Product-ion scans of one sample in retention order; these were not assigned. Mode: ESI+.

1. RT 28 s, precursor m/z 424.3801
Mass	rel. int.
43.056	0.138
45.036	0.551
57.071	0.413
71.089	0.413
73.066	0.275
84.043	0.138
85.102	0.275
89.059	0.839
95.091	0.275
99.122	0.138
111.115	0.138
125.110	0.138
133.089	1.000
136.064	0.138
137.893	0.138
140.023	0.138
151.102	0.138
161.099	0.138
177.118	0.275
177.860	0.138
195.130	0.138
239.157	0.688

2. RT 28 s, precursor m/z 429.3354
Mass	rel. int.
45.900	1.000
71.086	1.000
74.981	1.000
89.058	1.000
102.056	1.000
136.059	1.000
138.075	1.000
155.133	1.000
164.937	1.000
178.832	1.000
185.042	1.000
223.872	1.000
239.114	1.000
263.149	1.000
280.850	1.000
322.040	1.000
361.115	1.000
375.920	1.000
395.739	1.000
400.421	1.000
407.347	1.000
410.988	1.000

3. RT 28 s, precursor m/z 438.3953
Mass	rel. int.
71.082	0.333
85.104	0.333
89.063	1.000
104.977	0.333
117.092	0.333
129.018	0.333
136.080	0.333
154.153	0.333
177.835	0.333
183.171	0.333
206.969	0.333
221.124	0.333
239.135	0.333
315.304	0.333
319.274	0.333
377.311	0.333
382.810	0.333
390.278	0.667
398.077	0.333
420.323	0.333
427.330	0.333
429.326	0.667

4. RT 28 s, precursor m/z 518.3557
Mass	rel. int.
61.031	0.200
89.061	0.400
117.092	0.200
133.092	0.400
139.998	0.200
159.068	1.000
165.168	0.200
177.109	0.200
270.072	0.200
324.673	0.171
328.914	0.171
330.979	0.171
334.290	0.171
341.981	0.171
343.753	0.200
354.157	0.200
372.096	0.200
381.315	0.600
392.210	0.200
421.372	0.400
470.360	0.200
501.298	0.600

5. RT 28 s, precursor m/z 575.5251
Mass	rel. int.
44.912	0.155
55.043	0.155
95.091	0.310
105.998	0.155
120.088	0.155
157.131	0.155
159.070	0.155
161.952	0.155
163.859	0.155
177.122	0.155
205.996	0.155
227.190	0.155
277.279	0.155
298.988	0.155
305.303	0.155
313.826	0.155
326.720	0.155
381.323	0.310
418.050	0.155
421.075	0.155
436.868	0.155
575.520	1.000

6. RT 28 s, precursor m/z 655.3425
Mass	rel. int.
68.920	0.032
140.995	0.016
164.948	0.016
181.036	0.016
197.067	0.016
202.821	0.016
210.770	0.016
283.132	0.016
313.134	0.016
369.203	0.047
384.910	0.016
415.204	0.032
487.152	0.032
487.307	0.032
499.707	0.016
529.067	0.016
541.556	0.016
543.212	0.096
575.523	0.063
599.283	0.273
638.147	0.047
655.338	1.000

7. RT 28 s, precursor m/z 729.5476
Mass	rel. int.
83.096	0.067
89.062	0.067
160.838	0.067
167.159	0.067
181.996	0.067
269.084	0.067
272.855	0.067
327.078	0.067
345.668	0.067
369.195	0.067
373.121	0.067
374.945	0.067
395.135	0.067
420.012	0.067
421.508	0.067
434.030	0.067
454.221	0.067
482.708	0.067
543.215	0.133
575.526	1.000
599.279	0.409
655.349	0.965

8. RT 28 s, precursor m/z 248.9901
Mass	rel. int.
50.043	0.169
59.043	0.169
62.977	1.000
83.073	0.169
125.908	0.169
129.021	0.169
141.117	0.145
142.095	0.145
146.972	0.145
149.874	0.145
151.036	0.169
152.064	0.169
154.021	0.145
154.933	0.145
159.207	0.145
161.085	0.145
161.878	0.145
162.168	0.145
163.120	0.145
169.005	0.169
177.165	0.169
246.923	0.169

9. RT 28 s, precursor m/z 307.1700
Mass	rel. int.
43.055	0.373
55.054	0.707
57.070	0.377
67.058	0.369
69.070	1.000
71.086	0.388
79.055	0.180
81.072	0.795
83.089	0.566
85.064	0.225
93.074	0.180
95.088	0.512
97.102	0.180
99.083	0.135
101.063	0.239
107.087	0.180
109.104	0.225
121.105	0.492
123.117	0.135
135.123	0.180
139.119	0.180
149.139	0.135

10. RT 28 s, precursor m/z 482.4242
Mass	rel. int.
41.955	0.333
45.033	0.667
69.070	0.333
71.080	0.333
72.881	0.333
81.069	0.333
83.082	0.333
89.063	1.000
95.088	0.333
97.105	0.333
108.062	0.333
123.123	0.333
127.150	0.333
133.090	1.000
135.077	0.667
144.171	0.333
177.122	0.667
183.204	0.333
200.895	0.333
250.136	0.333
337.205	0.667
359.210	1.000

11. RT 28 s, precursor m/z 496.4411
Mass	rel. int.
45.034	0.200
73.066	0.200
75.882	0.200
80.947	0.200
87.021	0.200
89.065	0.600
97.080	0.200
99.122	0.200
114.029	0.200
116.052	0.200
133.089	1.000
139.153	0.200
177.122	0.400
247.019	0.200
248.747	0.200
283.203	0.400
285.155	0.200
285.295	0.200
391.364	0.200
398.332	0.200
431.320	0.200
479.409	0.600

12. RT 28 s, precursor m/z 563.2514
Mass	rel. int.
83.054	0.084
91.930	0.028
93.073	0.028
99.914	0.028
107.054	0.537
121.066	0.056
124.930	0.028
148.102	0.028
149.062	0.056
151.002	0.028
159.086	0.028
165.857	0.028
172.946	0.028
179.065	0.028
196.083	0.028
213.096	0.028
217.186	0.028
219.108	0.028
231.098	0.028
415.184	0.084
457.198	0.084
563.246	1.000

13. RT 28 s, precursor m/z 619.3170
Mass	rel. int.
83.053	0.022
107.051	0.067
117.077	0.022
127.032	0.022
149.065	0.045
161.070	0.022
163.115	0.112
169.870	0.022
201.098	0.022
205.134	0.045
211.777	0.022
213.891	0.022
219.110	0.022
239.190	0.022
265.122	0.022
287.173	0.022
297.738	0.045
343.365	0.022
397.180	0.045
457.201	0.045
563.246	0.090
619.312	1.000

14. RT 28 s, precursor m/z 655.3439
Mass	rel. int.
53.977	0.040
63.963	0.040
106.907	0.040
147.088	0.040
168.893	0.040
181.036	0.040
203.178	0.040
215.858	0.040
268.863	0.040
301.989	0.040
313.139	0.040
329.219	0.040
353.179	0.040
369.203	0.081
371.083	0.040
372.443	0.040
535.187	0.081
539.599	0.081
599.286	0.286
619.326	0.250
638.119	0.081
655.338	1.000

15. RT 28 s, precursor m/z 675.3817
Mass	rel. int.
43.037	0.007
83.051	0.014
103.925	0.007
107.054	0.014
147.076	0.007
149.065	0.022
163.124	0.022
198.793	0.007
205.130	0.022
219.143	0.007
228.869	0.007
233.806	0.007
239.235	0.007
245.154	0.007
247.006	0.007
250.984	0.007
453.254	0.014
513.276	0.014
599.283	0.014
619.316	0.014
655.334	0.036
675.384	1.000

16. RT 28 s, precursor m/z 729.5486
Mass	rel. int.
45.000	0.055
46.959	0.055
86.000	0.055
97.120	0.055
107.055	0.055
149.146	0.055
163.108	0.055
188.862	0.055
229.092	0.055
237.231	0.055
265.252	0.055
271.017	0.055
275.729	0.055
279.274	0.055
289.974	0.055
296.021	0.055
312.205	0.055
415.193	0.111
563.256	0.316
575.533	0.914
675.384	1.000
711.310	0.222

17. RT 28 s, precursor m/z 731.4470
Mass	rel. int.
83.053	0.108
107.045	0.108
144.094	0.108
146.049	0.108
147.078	0.216
149.060	0.216
163.115	0.324
205.140	0.108
215.154	0.108
217.134	0.216
219.180	0.108
227.073	0.108
371.838	0.216
385.283	0.216
386.293	0.216
563.243	0.216
564.260	0.216
569.329	0.216
575.523	0.615
577.548	1.000
637.242	0.216
729.168	0.216

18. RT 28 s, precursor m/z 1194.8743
Mass	rel. int.
731.439	0.009
841.449	0.007
897.535	0.007
953.599	0.010
1194.871	1.000

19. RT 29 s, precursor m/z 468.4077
Mass	rel. int.
71.084	0.200
85.103	0.200
89.053	1.000
99.111	0.200
113.127	0.200
133.081	0.400
135.102	0.200
141.133	0.400
163.968	0.200
169.179	0.200
177.106	0.200
270.790	0.200
307.710	0.200
325.770	0.200
331.725	0.200
339.005	0.200
345.168	0.400
363.174	0.200
382.045	0.200
383.158	0.200
385.133	0.200
398.987	0.200

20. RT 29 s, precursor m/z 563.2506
Mass	rel. int.
71.088	0.035
83.053	0.070
89.062	0.070
97.101	0.035
107.051	0.842
109.099	0.035
133.094	0.035
136.067	0.035
149.065	0.139
159.084	0.035
164.857	0.035
196.133	0.035
201.094	0.070
225.228	0.070
231.106	0.035
237.196	0.035
248.980	0.070
249.128	0.035
337.190	0.104
415.181	0.070
457.204	0.104
563.246	1.000

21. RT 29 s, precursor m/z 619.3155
Mass	rel. int.
62.053	0.035
72.077	0.035
80.924	0.035
81.078	0.035
83.048	0.035
107.051	0.106
108.948	0.035
147.097	0.035
149.064	0.071
161.063	0.071
163.117	0.106
171.090	0.035
175.974	0.035
182.907	0.035
205.116	0.035
231.102	0.071
289.978	0.035
457.213	0.071
563.263	0.141
563.516	0.071
601.542	0.071
619.316	1.000

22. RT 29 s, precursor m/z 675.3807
Mass	rel. int.
47.930	0.016
83.050	0.016
96.878	0.016
106.082	0.016
107.052	0.032
111.118	0.016
149.070	0.016
163.122	0.032
169.163	0.016
190.177	0.016
204.872	0.016
205.138	0.032
211.877	0.016
213.071	0.016
223.910	0.016
231.106	0.016
237.164	0.016
276.315	0.016
513.272	0.032
521.475	0.032
619.326	0.048
675.380	1.000

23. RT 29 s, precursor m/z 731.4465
Mass	rel. int.
55.909	0.020
67.059	0.020
69.048	0.020
83.089	0.020
131.084	0.020
132.092	0.020
149.062	0.020
163.117	0.039
171.125	0.020
180.869	0.020
184.078	0.039
185.903	0.020
203.192	0.020
213.168	0.039
239.251	0.020
254.799	0.020
294.242	0.039
385.277	0.039
386.296	0.039
577.538	0.143
675.362	0.139
731.451	1.000

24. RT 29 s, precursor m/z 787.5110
Mass	rel. int.
101.109	0.031
110.063	0.031
123.060	0.031
124.059	0.031
156.071	0.031
184.066	0.031
191.932	0.031
205.124	0.031
210.111	0.031
225.845	0.031
257.318	0.031
305.099	0.031
319.860	0.031
363.321	0.031
385.291	0.063
388.176	0.031
398.222	0.031
437.059	0.031
577.527	0.063
731.443	0.207
759.453	0.063
787.519	1.000

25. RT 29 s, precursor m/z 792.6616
Mass	rel. int.
130.165	0.059
219.183	1.000
351.280	0.039
401.271	0.039
513.390	0.039
569.464	0.210
574.475	0.039
787.491	0.122
792.666	0.627

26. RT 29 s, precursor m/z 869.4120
Mass	rel. int.
119.087	0.019
219.185	0.007
277.169	0.007
341.147	0.007
365.239	0.009
395.247	0.028
459.237	0.011
569.457	0.007
633.243	0.009
673.293	0.007
751.322	0.041
791.353	0.020
792.646	0.017
866.703	0.007
869.411	1.000

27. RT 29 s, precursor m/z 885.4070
Mass	rel. int.
119.089	0.005
767.319	0.026
807.362	0.011
869.407	0.046
885.409	1.000

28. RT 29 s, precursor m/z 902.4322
Mass	rel. int.
767.312	0.021
885.409	1.000

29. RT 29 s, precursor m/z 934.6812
Mass	rel. int.
415.196	0.028
471.262	0.037
527.319	0.124
581.276	0.028
583.388	0.028
637.331	0.058
639.465	0.028
675.388	0.037
693.395	0.306
731.439	0.097
749.455	0.557
767.339	0.028
787.527	0.028
805.526	0.248
843.595	0.028
861.584	0.059
885.396	1.000
902.401	0.067
917.650	0.046
934.681	0.763

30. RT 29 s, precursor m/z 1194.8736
Mass	rel. int.
619.319	0.006
675.380	0.005
731.439	0.006
749.458	0.013
785.367	0.005
805.530	0.005
841.449	0.010
843.574	0.005
897.510	0.015
899.646	0.006
934.672	0.021
953.586	0.008
1177.818	0.005
1194.876	1.000

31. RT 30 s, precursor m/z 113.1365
Mass	rel. int.
40.035	0.428
40.909	0.428
41.036	1.000
42.030	0.428
43.025	1.000
44.917	0.428
51.015	0.428
51.939	0.428
53.011	0.428
56.028	0.500
57.919	0.428
58.061	0.428
59.061	0.428
68.087	0.428
69.008	0.428
71.097	0.428
74.888	0.428
77.034	0.428
80.043	0.428
82.033	0.428
82.869	0.428
106.973	0.500

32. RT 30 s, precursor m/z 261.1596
Mass	rel. int.
57.071	0.500
59.978	0.500
69.069	0.500
78.991	0.500
102.957	0.500
113.109	0.500
128.019	0.500
131.070	0.500
140.020	0.500
141.073	1.000
149.027	1.000
163.035	1.000
164.063	0.428
165.982	0.428
168.078	0.428
169.853	0.428
172.193	0.428
174.042	0.428
175.039	0.428
175.974	0.428
176.814	0.428
188.922	0.500

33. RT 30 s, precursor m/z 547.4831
Mass	rel. int.
57.072	0.047
71.087	0.055
149.029	1.000
167.039	0.029
530.451	0.852

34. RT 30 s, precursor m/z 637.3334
Mass	rel. int.
393.098	0.020
525.201	0.089
530.451	0.696
581.269	0.967
637.331	1.000

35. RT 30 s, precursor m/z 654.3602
Mass	rel. int.
525.204	0.025
581.262	0.255
637.327	1.000

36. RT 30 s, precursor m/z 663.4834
Mass	rel. int.
439.216	0.021
495.284	0.153
551.349	0.461
581.269	0.022
607.419	1.000
637.334	0.074
663.479	0.580

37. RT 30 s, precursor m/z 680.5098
Mass	rel. int.
439.230	0.026
495.275	0.179
551.356	0.424
568.327	0.026
607.416	1.000
663.476	0.953
680.518	0.026

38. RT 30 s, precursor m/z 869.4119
Mass	rel. int.
45.000	0.006
94.903	0.013
119.092	0.013
150.848	0.006
196.887	0.006
221.975	0.006
223.063	0.006
247.151	0.006
263.078	0.006
277.173	0.006
341.142	0.019
365.231	0.013
395.258	0.044
459.231	0.026
607.412	0.036
633.236	0.026
663.490	0.043
673.293	0.013
749.635	0.013
751.337	0.063
791.373	0.019
869.419	1.000

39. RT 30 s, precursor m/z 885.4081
Mass	rel. int.
119.089	0.007
767.327	0.022
807.358	0.016
869.403	0.035
885.409	1.000

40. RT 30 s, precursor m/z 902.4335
Mass	rel. int.
885.409	1.000

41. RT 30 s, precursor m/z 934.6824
Mass	rel. int.
215.272	0.028
238.211	0.028
299.752	0.028
318.386	0.028
527.329	0.083
583.405	0.056
637.327	0.083
639.461	0.056
675.373	0.083
693.403	0.308
731.462	0.083
749.458	0.561
767.312	0.056
787.511	0.056
805.534	0.222
843.570	0.056
861.601	0.083
885.405	1.000
899.621	0.056
902.397	0.056
917.412	0.083
934.694	0.789

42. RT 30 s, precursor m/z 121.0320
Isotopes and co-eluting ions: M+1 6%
Mass	rel. int.
41.042	0.053
43.057	0.046
43.995	0.046
49.973	0.046
50.942	0.046
55.035	0.046
56.994	0.053
58.077	0.046
61.018	0.053
65.040	1.000
70.955	0.046
71.057	0.046
71.960	0.046
77.041	0.053
78.043	0.046
79.075	0.046
79.989	0.046
81.038	0.053
87.115	0.046
89.025	0.046
93.037	0.053
121.032	0.159

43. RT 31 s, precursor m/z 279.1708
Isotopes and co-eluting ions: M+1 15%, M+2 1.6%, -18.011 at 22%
Mass	rel. int.
57.071	0.114
149.029	1.000

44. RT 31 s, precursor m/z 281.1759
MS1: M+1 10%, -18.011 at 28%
Mass	rel. int.
57.070	0.103
149.027	1.000
150.029	0.090
151.035	0.152

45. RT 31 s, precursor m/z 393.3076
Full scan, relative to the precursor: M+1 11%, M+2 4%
Mass	rel. int.
57.072	0.089
71.086	0.032
149.026	0.173
150.031	0.168
151.033	0.073
293.196	0.021
302.195	0.028
308.212	0.029
309.212	0.100
375.263	0.035
376.274	1.000

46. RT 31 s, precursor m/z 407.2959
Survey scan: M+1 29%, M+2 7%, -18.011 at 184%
Mass	rel. int.
57.071	0.050
69.072	0.109
71.087	0.067
111.121	0.048
149.029	1.000
167.041	0.037

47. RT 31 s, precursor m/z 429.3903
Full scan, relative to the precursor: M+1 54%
Mass	rel. int.
57.070	0.146
69.070	0.132
71.088	0.101
81.072	0.026
85.103	0.043
109.104	0.032
111.120	0.066
119.089	0.032
129.129	0.043
149.029	1.000
163.115	0.078
165.097	0.470
167.043	0.041
175.117	0.032
191.117	0.048
205.130	0.110
219.141	0.094
233.162	0.032
301.157	0.032
317.156	0.032
412.237	0.044
429.387	0.156

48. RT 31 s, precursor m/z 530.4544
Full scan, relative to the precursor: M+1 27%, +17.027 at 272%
Mass	rel. int.
209.134	0.007
292.211	0.036
447.373	0.006
456.380	0.006
512.439	0.020
530.454	1.000

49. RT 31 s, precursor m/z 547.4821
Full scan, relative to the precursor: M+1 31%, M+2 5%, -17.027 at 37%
Mass	rel. int.
530.451	1.000

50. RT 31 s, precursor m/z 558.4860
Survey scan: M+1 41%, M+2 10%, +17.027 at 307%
Mass	rel. int.
292.213	0.038
530.451	1.000
558.483	0.297

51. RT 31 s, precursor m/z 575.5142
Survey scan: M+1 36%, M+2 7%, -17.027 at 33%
Mass	rel. int.
530.451	0.046
558.487	1.000

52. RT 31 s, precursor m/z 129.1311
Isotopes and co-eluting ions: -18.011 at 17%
Mass	rel. int.
41.042	0.500
43.031	0.428
45.011	0.428
51.035	0.428
52.041	0.428
52.898	0.500
53.015	0.428
54.001	0.428
54.966	0.428
55.959	0.428
56.998	0.428
57.935	0.428
58.977	0.428
59.969	0.428
61.993	0.428
66.891	0.428
67.894	0.428
75.011	0.428
77.102	0.428
82.114	0.428
83.064	1.000
85.072	0.500

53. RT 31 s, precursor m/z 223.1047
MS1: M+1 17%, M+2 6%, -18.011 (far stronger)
Mass	rel. int.
55.055	0.186
57.076	0.186
69.039	0.186
71.054	0.186
85.067	0.372
93.037	0.186
95.084	0.186
97.070	0.186
105.035	0.372
112.055	0.372
121.035	0.372
123.082	0.186
133.090	0.186
149.028	1.000
159.173	0.186
165.109	0.186
167.134	0.186
177.089	0.186
178.046	0.186
178.907	0.186
189.028	0.186
207.037	0.743

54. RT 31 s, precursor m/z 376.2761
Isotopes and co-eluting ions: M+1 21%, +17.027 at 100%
Mass	rel. int.
57.071	0.023
209.137	0.028
218.135	0.006
275.186	0.011
292.214	0.048
293.199	0.065
302.200	0.120
358.266	0.013
376.275	1.000

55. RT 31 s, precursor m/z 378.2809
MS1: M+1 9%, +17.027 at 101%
Mass	rel. int.
209.137	0.027
292.214	0.038
293.199	0.058
302.200	0.104
304.207	0.030
376.275	1.000
378.281	0.458

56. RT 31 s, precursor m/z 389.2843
Mass	rel. int.
55.055	0.032
57.069	0.081
69.071	0.319
71.087	0.065
111.118	0.032
149.029	0.724
167.043	0.065
236.974	0.032
293.211	0.032
294.213	0.081
295.210	0.065
302.198	0.032
303.200	0.032
304.209	0.049
378.281	1.000

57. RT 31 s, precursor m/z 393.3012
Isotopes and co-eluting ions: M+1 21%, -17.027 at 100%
Mass	rel. int.
57.071	0.030
209.135	0.046
292.216	0.077
293.197	0.159
302.200	0.213
358.266	0.047
375.125	0.022
376.305	1.000
377.271	0.049

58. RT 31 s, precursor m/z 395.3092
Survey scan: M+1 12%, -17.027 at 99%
Mass	rel. int.
302.198	0.025
376.275	0.522
378.281	1.000

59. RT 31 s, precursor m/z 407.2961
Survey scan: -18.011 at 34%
Mass	rel. int.
57.069	0.023
69.071	0.052
71.087	0.023
149.029	0.212
378.284	1.000
390.290	0.072

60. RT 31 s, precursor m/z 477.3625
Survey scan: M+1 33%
Mass	rel. int.
43.018	0.035
60.045	1.000
101.075	0.024
102.093	0.614
149.026	0.028
376.275	0.277
390.298	0.057

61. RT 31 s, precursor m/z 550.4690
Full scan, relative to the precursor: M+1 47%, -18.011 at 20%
Mass	rel. int.
60.046	0.195
74.039	0.021
92.109	0.021
97.102	0.021
102.093	0.064
124.106	0.021
141.964	0.021
174.917	0.021
175.099	0.021
217.091	0.021
221.114	0.021
256.282	0.085
259.188	0.021
327.786	0.021
367.262	0.021
376.267	0.235
377.276	0.043
378.281	0.021
494.416	0.043
532.451	0.115
533.460	0.064
550.466	1.000

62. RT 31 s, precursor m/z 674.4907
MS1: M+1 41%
Mass	rel. int.
174.129	0.128
192.047	0.128
236.023	0.128
256.273	0.128
267.138	0.257
275.135	0.128
288.958	0.128
295.935	0.128
298.119	0.128
298.277	0.128
323.204	0.920
376.283	0.128
379.266	0.128
415.173	0.257
433.196	0.838
471.269	0.385
489.273	1.000
527.317	0.385
532.493	0.257
545.328	0.725
550.469	0.728
639.455	0.257

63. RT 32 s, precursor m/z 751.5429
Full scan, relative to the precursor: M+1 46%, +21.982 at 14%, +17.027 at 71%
Mass	rel. int.
376.275	1.000

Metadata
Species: Homo sapiens
Instrument: ABI Sciex 6600 TripleTOF
Preparation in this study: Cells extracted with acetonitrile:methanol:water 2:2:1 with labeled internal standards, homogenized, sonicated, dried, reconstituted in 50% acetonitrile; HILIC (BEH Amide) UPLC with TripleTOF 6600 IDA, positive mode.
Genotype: YEATS9 knockdown
Material: breast cancer cells
Strain: MCF-7
Run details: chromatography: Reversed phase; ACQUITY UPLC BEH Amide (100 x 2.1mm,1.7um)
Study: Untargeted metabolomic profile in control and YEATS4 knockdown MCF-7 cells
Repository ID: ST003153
